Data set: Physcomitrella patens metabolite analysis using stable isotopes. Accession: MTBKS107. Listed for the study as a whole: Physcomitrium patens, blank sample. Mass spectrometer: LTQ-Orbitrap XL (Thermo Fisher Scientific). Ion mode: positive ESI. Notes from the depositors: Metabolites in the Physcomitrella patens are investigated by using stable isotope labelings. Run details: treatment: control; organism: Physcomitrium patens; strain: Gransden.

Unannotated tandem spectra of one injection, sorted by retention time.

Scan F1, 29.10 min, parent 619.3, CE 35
peak_mz	Intensity
428.3	43
438.2	62
456.2	192
470.2	45
482.1	58
573.3	95
591.2	371
601.2	1000

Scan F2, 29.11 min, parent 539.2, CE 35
peak_mz	Intensity
173.3	51
179.1	120
180.1	70
189.2	346
190.1	309
197.1	666
198.1	471
207.2	1000
208.2	761
215.1	50
216.2	62
231.2	46
256.2	72
273.2	342
274.2	455
291.1	224
292.1	439
316.1	64
420.0	68
438.3	69
445.0	55
446.2	68
455.4	355
456.3	958
482.3	182
496.3	115
504.3	90
522.2	327

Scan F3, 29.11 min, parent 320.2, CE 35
peak_mz	Intensity
230.1	114
264.1	1000

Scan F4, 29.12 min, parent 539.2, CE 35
peak_mz	Intensity
179.2	94
189.1	362
190.1	40
197.1	654
198.2	64
207.2	1000
208.3	103
215.1	45
231.0	67
234.9	43
255.2	48
273.1	357
274.2	72
291.1	390
292.2	48
445.1	41
455.2	701
456.3	157
481.3	80
495.2	57
503.3	50
521.1	147
522.1	55

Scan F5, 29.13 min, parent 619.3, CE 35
peak_mz	Intensity
428.3	42
438.3	67
456.3	223
464.2	41
470.1	46
482.2	67
573.2	89
591.2	352
601.2	1000

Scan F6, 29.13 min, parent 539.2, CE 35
peak_mz	Intensity
179.1	92
180.2	56
189.2	403
190.2	242
197.1	625
198.1	462
207.1	814
208.2	814
216.3	65
231.0	78
232.2	43
255.1	47
256.2	57
273.2	279
274.1	486
291.1	208
292.2	406
420.4	62
438.2	65
445.1	67
446.1	76
455.4	292
456.2	1000
482.3	204
496.2	110
504.2	120
521.7	78
522.4	220

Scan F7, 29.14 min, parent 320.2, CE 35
peak_mz	Intensity
230.1	133
264.1	1000

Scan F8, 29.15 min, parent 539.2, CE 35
peak_mz	Intensity
179.1	96
189.1	375
190.1	48
197.1	660
198.2	69
207.1	1000
208.2	120
215.2	48
231.0	59
255.1	43
273.2	461
274.3	78
291.1	416
292.2	58
393.1	40
437.2	50
445.0	46
455.2	693
456.2	141
481.3	90
495.3	64
503.1	49
521.1	179

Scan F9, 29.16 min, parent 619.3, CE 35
peak_mz	Intensity
428.2	42
438.2	61
456.2	191
464.3	45
470.1	55
482.1	68
573.3	96
591.2	366
601.2	1000

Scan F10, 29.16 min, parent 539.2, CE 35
peak_mz	Intensity
179.2	102
180.1	78
189.2	357
190.1	289
192.2	49
197.2	765
198.1	439
207.2	929
208.2	788
215.2	62
216.3	45
231.1	44
232.1	48
233.2	42
256.2	81
273.3	361
274.3	578
291.1	232
292.2	447
438.3	64
446.0	96
455.3	355
456.2	1000
482.2	154
486.2	57
496.3	92
504.2	84
522.1	261

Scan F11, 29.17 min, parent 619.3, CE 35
peak_mz	Intensity
438.4	45
439.3	68
456.2	102
457.2	199
471.2	42
483.2	78
574.3	112
591.4	102
592.3	432
601.4	133
602.2	1000

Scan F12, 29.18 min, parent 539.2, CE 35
peak_mz	Intensity
179.1	120
189.1	375
197.1	728
198.2	48
207.1	1000
208.3	118
231.1	74
255.3	58
273.2	473
274.2	79
291.1	470
292.1	55
455.2	728
456.3	142
481.2	107
495.3	46
521.1	130

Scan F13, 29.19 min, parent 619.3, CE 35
peak_mz	Intensity
428.3	43
438.3	66
456.2	184
464.3	48
470.3	41
482.1	69
573.2	91
591.2	385
601.2	1000

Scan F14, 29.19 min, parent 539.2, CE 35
peak_mz	Intensity
161.2	46
179.1	120
180.2	69
189.1	277
190.2	315
192.1	43
197.1	664
198.1	501
207.2	956
208.2	773
216.3	51
231.0	81
233.4	47
255.4	42
273.2	252
274.3	458
291.2	246
292.3	410
316.2	42
420.2	52
438.2	78
446.1	94
455.2	266
456.2	1000
482.3	167
496.3	92
504.4	44
522.2	240

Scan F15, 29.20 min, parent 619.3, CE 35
peak_mz	Intensity
439.3	58
456.1	72
457.2	176
483.1	72
574.3	98
591.3	57
592.2	431
602.2	1000

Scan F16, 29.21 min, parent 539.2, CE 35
peak_mz	Intensity
179.1	113
189.1	397
190.2	51
197.1	772
198.1	59
207.2	1000
208.2	108
215.1	68
231.0	71
255.3	50
273.2	407
274.2	86
291.1	418
292.3	67
437.2	55
445.0	56
455.2	707
456.2	173
481.2	102
495.2	56
503.3	41
520.6	45
521.2	131

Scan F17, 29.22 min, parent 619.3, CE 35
peak_mz	Intensity
428.2	40
438.2	65
456.1	221
464.2	47
470.1	54
482.1	68
573.3	96
591.2	423
601.2	1000

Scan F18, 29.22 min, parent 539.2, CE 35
peak_mz	Intensity
173.3	49
179.2	89
180.1	48
189.1	296
190.2	302
197.1	659
198.1	501
207.2	803
208.3	860
216.2	47
231.0	66
232.2	52
255.2	54
256.1	47
273.1	284
274.3	555
291.1	240
292.2	452
420.3	52
438.2	70
446.1	91
455.3	251
456.3	1000
482.3	165
486.1	51
496.3	137
504.3	74
522.1	336

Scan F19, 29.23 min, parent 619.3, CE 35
peak_mz	Intensity
439.4	71
455.4	41
456.2	86
457.2	185
465.3	47
483.1	60
574.2	94
591.7	183
592.3	410
601.5	134
602.2	1000

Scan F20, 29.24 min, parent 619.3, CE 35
peak_mz	Intensity
438.2	44
456.2	186
470.2	41
482.1	61
573.3	68
591.2	323
592.2	96
601.2	1000
602.2	208

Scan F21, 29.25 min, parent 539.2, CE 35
peak_mz	Intensity
173.1	48
179.1	112
189.2	371
197.1	674
207.1	1000
215.2	47
231.1	70
255.2	66
273.1	433
291.2	406
411.3	49
419.2	42
437.2	55
445.1	51
455.3	739
481.3	89
495.3	55
503.2	65
521.3	149

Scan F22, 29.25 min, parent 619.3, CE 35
peak_mz	Intensity
429.3	49
439.2	67
455.4	41
456.2	124
457.2	210
471.3	53
482.2	42
483.2	66
573.6	44
574.3	103
591.3	131
592.3	542
601.4	197
602.3	1000

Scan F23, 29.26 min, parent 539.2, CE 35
peak_mz	Intensity
159.1	63
179.2	103
189.1	301
190.2	307
197.1	691
198.1	500
207.1	992
208.2	733
215.2	48
231.0	56
256.1	69
273.2	357
274.3	546
291.1	306
292.1	382
316.3	50
410.1	63
411.3	54
420.2	53
438.2	59
446.1	103
448.2	47
455.3	327
456.3	1000
482.3	219
496.1	126
504.2	145
522.2	407

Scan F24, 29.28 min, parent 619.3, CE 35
peak_mz	Intensity
438.2	50
455.6	47
456.3	161
457.2	41
464.2	44
482.2	48
573.3	57
591.2	337
592.3	99
601.2	1000
602.2	239

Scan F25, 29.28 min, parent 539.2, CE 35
peak_mz	Intensity
179.1	120
189.2	384
197.1	768
207.2	1000
213.2	41
215.1	56
231.0	72
255.3	53
273.2	541
291.2	375
437.2	54
445.0	85
455.2	785
481.2	99
495.4	50
503.2	53
521.2	173

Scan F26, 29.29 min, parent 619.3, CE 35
peak_mz	Intensity
439.2	76
456.4	115
457.3	161
465.2	40
471.2	41
483.2	61
574.3	110
591.4	69
592.2	492
601.5	131
602.2	1000

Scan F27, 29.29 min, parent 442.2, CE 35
peak_mz	Intensity
176.7	309
201.1	43
247.0	58
248.9	190
267.2	41
275.9	92
295.2	76
316.6	76
337.3	41
350.5	69
351.1	182
368.0	43
368.9	350
396.4	49
398.4	56
419.1	59
423.4	132
424.4	1000
433.0	87

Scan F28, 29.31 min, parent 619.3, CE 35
peak_mz	Intensity
438.1	55
456.3	179
457.2	46
464.1	45
482.3	51
573.3	79
591.1	329
592.3	83
601.2	1000
602.2	206

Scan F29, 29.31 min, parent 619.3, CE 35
peak_mz	Intensity
439.2	63
456.2	81
457.2	217
465.3	41
471.1	50
483.3	64
574.3	114
592.1	573
601.6	142
602.2	1000

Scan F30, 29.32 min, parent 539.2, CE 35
peak_mz	Intensity
173.3	43
179.2	141
189.1	405
197.2	736
207.2	1000
215.2	50
231.1	94
235.0	41
255.3	64
273.2	504
291.1	513
437.2	62
445.2	58
455.2	814
481.2	103
495.2	42
503.2	60
520.6	101
521.3	147

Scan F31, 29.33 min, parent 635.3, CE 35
peak_mz	Intensity
414.2	64
480.3	41
498.2	111
589.3	46
617.2	1000

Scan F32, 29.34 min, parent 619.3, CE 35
peak_mz	Intensity
438.3	50
456.3	180
470.1	52
482.2	52
573.2	77
591.2	332
592.3	95
601.2	1000
602.2	221

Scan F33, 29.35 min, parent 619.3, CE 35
peak_mz	Intensity
429.3	60
439.3	73
455.4	46
456.4	119
457.2	228
465.2	54
471.2	56
483.2	80
574.3	141
591.3	89
592.2	575
601.6	194
602.3	1000

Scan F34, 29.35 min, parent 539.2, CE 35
peak_mz	Intensity
159.1	40
179.2	145
189.2	389
197.2	573
207.1	1000
215.2	51
231.1	52
234.9	40
255.3	60
273.2	560
291.1	518
437.3	41
455.3	541
481.3	75
495.2	52
503.2	61
520.7	62
521.4	128

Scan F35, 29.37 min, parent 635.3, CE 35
peak_mz	Intensity
414.2	62
480.3	53
498.1	107
589.3	45
617.2	1000

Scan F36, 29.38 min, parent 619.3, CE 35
peak_mz	Intensity
428.2	54
438.3	61
456.2	226
457.2	49
464.1	46
470.2	42
480.2	41
482.2	51
573.2	85
591.2	351
592.3	97
601.2	1000
602.3	233

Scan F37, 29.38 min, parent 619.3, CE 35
peak_mz	Intensity
439.2	58
456.2	92
457.3	195
483.2	47
574.3	112
591.6	118
592.2	376
602.1	1000

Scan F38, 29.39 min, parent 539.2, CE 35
peak_mz	Intensity
161.2	41
179.2	128
189.2	345
197.1	529
207.1	1000
255.3	58
273.3	533
291.2	570
455.3	351
481.4	41
503.1	46
520.3	44
521.3	129

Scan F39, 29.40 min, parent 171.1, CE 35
peak_mz	Intensity
72.0	156
73.0	69
89.1	1000
90.0	603
155.0	50

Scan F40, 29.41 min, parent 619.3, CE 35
peak_mz	Intensity
438.3	54
456.1	208
457.3	52
470.0	45
480.2	135
481.2	43
482.2	60
573.3	82
591.2	351
592.2	125
599.2	59
601.2	1000
602.2	208

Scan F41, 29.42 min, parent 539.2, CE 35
peak_mz	Intensity
179.2	121
189.1	395
197.2	498
207.2	1000
255.2	47
273.2	569
291.1	525
455.2	330
520.5	57
521.3	98

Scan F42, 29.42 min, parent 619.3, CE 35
peak_mz	Intensity
439.3	72
456.3	94
457.3	166
465.3	43
483.1	64
574.2	106
591.7	170
592.4	341
602.1	1000

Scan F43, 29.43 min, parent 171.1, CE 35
peak_mz	Intensity
72.0	150
73.0	73
89.0	1000
90.0	574

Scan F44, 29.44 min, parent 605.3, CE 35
peak_mz	Intensity
315.2	142
442.3	172
452.2	195
468.2	1000
573.2	56
577.3	66
587.3	118

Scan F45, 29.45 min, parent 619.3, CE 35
peak_mz	Intensity
438.2	74
456.2	214
457.3	53
464.2	42
468.1	42
480.1	247
481.3	89
482.2	70
573.2	85
591.2	342
592.3	100
599.2	72
601.1	1000
602.2	224

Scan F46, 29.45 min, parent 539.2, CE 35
peak_mz	Intensity
179.2	124
189.2	346
197.1	548
207.2	1000
231.2	40
273.2	594
291.2	555
455.2	325
503.2	56
520.5	53
521.4	133

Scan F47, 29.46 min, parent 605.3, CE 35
peak_mz	Intensity
315.2	144
442.3	184
452.1	192
468.2	1000
577.4	66
587.2	146

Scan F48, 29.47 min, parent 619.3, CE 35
peak_mz	Intensity
429.3	42
439.2	70
456.3	122
457.3	185
465.3	57
483.2	61
574.1	122
591.2	56
592.2	478
601.5	129
602.3	1000

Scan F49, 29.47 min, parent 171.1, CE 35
peak_mz	Intensity
72.0	147
73.0	88
89.1	1000
90.0	591

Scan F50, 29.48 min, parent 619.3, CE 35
peak_mz	Intensity
428.2	41
438.2	65
456.2	175
457.2	46
468.1	48
480.1	289
481.2	104
482.2	66
573.2	77
591.2	353
592.3	121
599.2	92
601.2	1000
602.3	225

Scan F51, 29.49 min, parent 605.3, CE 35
peak_mz	Intensity
315.1	142
440.3	47
442.3	171
452.1	202
468.2	1000
577.2	68
586.8	42
587.4	119
